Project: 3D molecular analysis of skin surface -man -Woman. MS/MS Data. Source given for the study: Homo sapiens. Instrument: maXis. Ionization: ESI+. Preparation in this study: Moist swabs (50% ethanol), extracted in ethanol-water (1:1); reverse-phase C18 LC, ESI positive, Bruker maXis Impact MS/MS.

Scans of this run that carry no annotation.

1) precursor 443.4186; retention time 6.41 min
• 363.3082 , 100
• 441.2648 , 54
• 364.3111 , 48
• 195.1214 , 30
• 381.1866 , 26
• 383.2133 , 25
• 119.9098 , 24
• 179.1230 , 24
• 130.0039 , 24
• 221.1485 , 23
• 341.0310 , 23
• 384.1956 , 23
• 422.7458 , 23
• 113.0894 , 22
• 365.3109 , 22
• 305.9883 , 21
• 409.2521 , 20
• 365.1588 , 19
• 177.1100 , 19
• 239.1699 , 18
• 383.1602 , 18
• 441.3355 , 18

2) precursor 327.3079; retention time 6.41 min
• 283.0855 , 100
• 137.1346 , 84
• 199.0415 , 83
• 289.1497 , 81
• 325.1658 , 81
• 203.0950 , 78
• 145.1069 , 75
• 285.2742 , 70
• 215.1970 , 67
• 95.0812 , 63
• 257.1498 , 60
• 181.0295 , 59
• 284.2752 , 57
• 291.2215 , 54
• 285.0877 , 51
• 303.1478 , 49
• 199.0181 , 44
• 285.1583 , 43
• 166.1832 , 21
• 325.2411 , 19

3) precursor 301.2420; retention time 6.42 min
• 245.0710 , 100
• 227.2018 , 50
• 237.9739 , 45
• 137.1273 , 41
• 236.2428 , 39
• 185.1431 , 38
• 245.0986 , 37
• 237.0937 , 36
• 205.0531 , 35
• 299.1487 , 34
• 215.0653 , 33
• 239.1264 , 33
• 228.7520 , 32
• 119.1286 , 31
• 246.0809 , 31
• 255.9255 , 31
• 265.0651 , 30
• 177.1574 , 29
• 166.8659 , 25
• 119.0114 , 24
• 168.8587 , 22
• 110.8698 , 21

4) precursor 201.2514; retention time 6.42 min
• 161.0998 , 100
• 159.1309 , 88
• 108.0366 , 80
• 143.9918 , 80
• 97.0998 , 65
• 158.9683 , 65
• 117.0887 , 63
• 115.9810 , 48
• 178.1360 , 20

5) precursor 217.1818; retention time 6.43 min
• 174.9897 , 100
• 163.1469 , 94
• 215.0916 , 94
• 174.1300 , 92
• 172.1115 , 87
• 127.8865 , 65
• 187.0622 , 63
• 215.0478 , 56

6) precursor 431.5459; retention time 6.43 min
• 429.3175 , 100
• 429.3725 , 85
• 296.3014 , 32
• 156.0286 , 29
• 309.2777 , 27
• 297.3000 , 26
• 235.7842 , 26
• 303.1299 , 25
• 193.9194 , 24
• 304.1007 , 23
• 371.2174 , 23
• 361.0708 , 23
• 364.4437 , 23
• 351.1505 , 22
• 377.2607 , 22
• 429.1554 , 22
• 96.1199 , 21
• 282.2821 , 20
• 349.1028 , 20
• 271.1905 , 19
• 315.1821 , 19
• 310.2803 , 18

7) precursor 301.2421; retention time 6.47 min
• 299.2519 , 100
• 171.0012 , 98
• 236.1021 , 84
• 299.1590 , 79
• 246.9869 , 78
• 258.2482 , 76
• 298.3611 , 72
• 245.0828 , 71
• 299.1899 , 67
• 282.2419 , 59
• 181.0506 , 57
• 190.0979 , 57
• 147.1101 , 53
• 281.7474 , 50
• 298.7530 , 50
• 281.0498 , 43
• 195.0016 , 40
• 143.0811 , 24

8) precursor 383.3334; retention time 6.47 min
• 283.2641 , 100
• 364.3145 , 82
• 381.2015 , 82
• 157.9883 , 80
• 247.0495 , 80
• 335.6975 , 80
• 220.8789 , 76
• 381.2325 , 75
• 368.8978 , 67
• 115.0486 , 64
• 381.3028 , 64
• 381.3375 , 64
• 381.1665 , 62
• 255.0001 , 60
• 288.2878 , 60
• 175.1318 , 58
• 341.2104 , 58
• 359.2356 , 51
• 142.9383 , 47
• 255.0954 , 45
• 361.9106 , 45
• 381.4463 , 33

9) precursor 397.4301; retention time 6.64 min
• 271.1534 , 100
• 272.1525 , 53
• 296.2888 , 48
• 128.9825 , 42
• 394.7343 , 41
• 82.8946 , 40
• 205.8432 , 36
• 373.2483 , 34
• 147.9851 , 33
• 104.1265 , 33
• 173.9516 , 33
• 202.0921 , 33
• 121.0607 , 32
• 177.1098 , 32
• 259.1123 , 28
• 133.0777 , 28
• 183.0454 , 28
• 127.9901 , 27
• 253.1416 , 26
• 257.0314 , 26
• 273.1635 , 26
• 304.9793 , 26

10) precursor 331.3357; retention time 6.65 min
• 171.1054 , 100
• 143.0859 , 91
• 311.1083 , 89
• 329.2433 , 82
• 228.0334 , 75
• 259.0739 , 75
• 179.0721 , 68
• 277.1440 , 68
• 313.2775 , 61
• 291.2585 , 59
• 293.1666 , 59
• 289.1534 , 55
• 164.1091 , 50
• 291.1566 , 48
• 293.7086 , 48

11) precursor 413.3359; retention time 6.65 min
• 271.1509 , 100
• 196.0729 , 36
• 351.1432 , 31
• 311.2897 , 30
• 145.1258 , 26
• 236.9070 , 26
• 278.8858 , 26
• 134.9944 , 25
• 197.1079 , 24
• 397.2819 , 24
• 239.1788 , 24
• 195.0267 , 23
• 283.2625 , 23
• 334.3110 , 23
• 114.0902 , 23
• 318.2062 , 23
• 411.3594 , 22
• 398.2935 , 21
• 261.9998 , 21
• 371.2674 , 21
• 110.8552 , 20
• 373.1522 , 18

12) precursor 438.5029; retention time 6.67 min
• 315.1782 , 100
• 297.2318 , 59
• 424.3385 , 52
• 365.1701 , 47
• 142.0739 , 46
• 132.1060 , 43
• 193.1169 , 43
• 271.9450 , 43
• 337.1908 , 43
• 419.7928 , 42
• 119.9904 , 41
• 134.9922 , 41
• 362.3125 , 41
• 171.9577 , 40
• 436.2570 , 38
• 149.0911 , 37
• 329.0920 , 37
• 81.1144 , 35
• 98.9835 , 35
• 310.9156 , 35
• 360.8936 , 34
• 257.2518 , 33
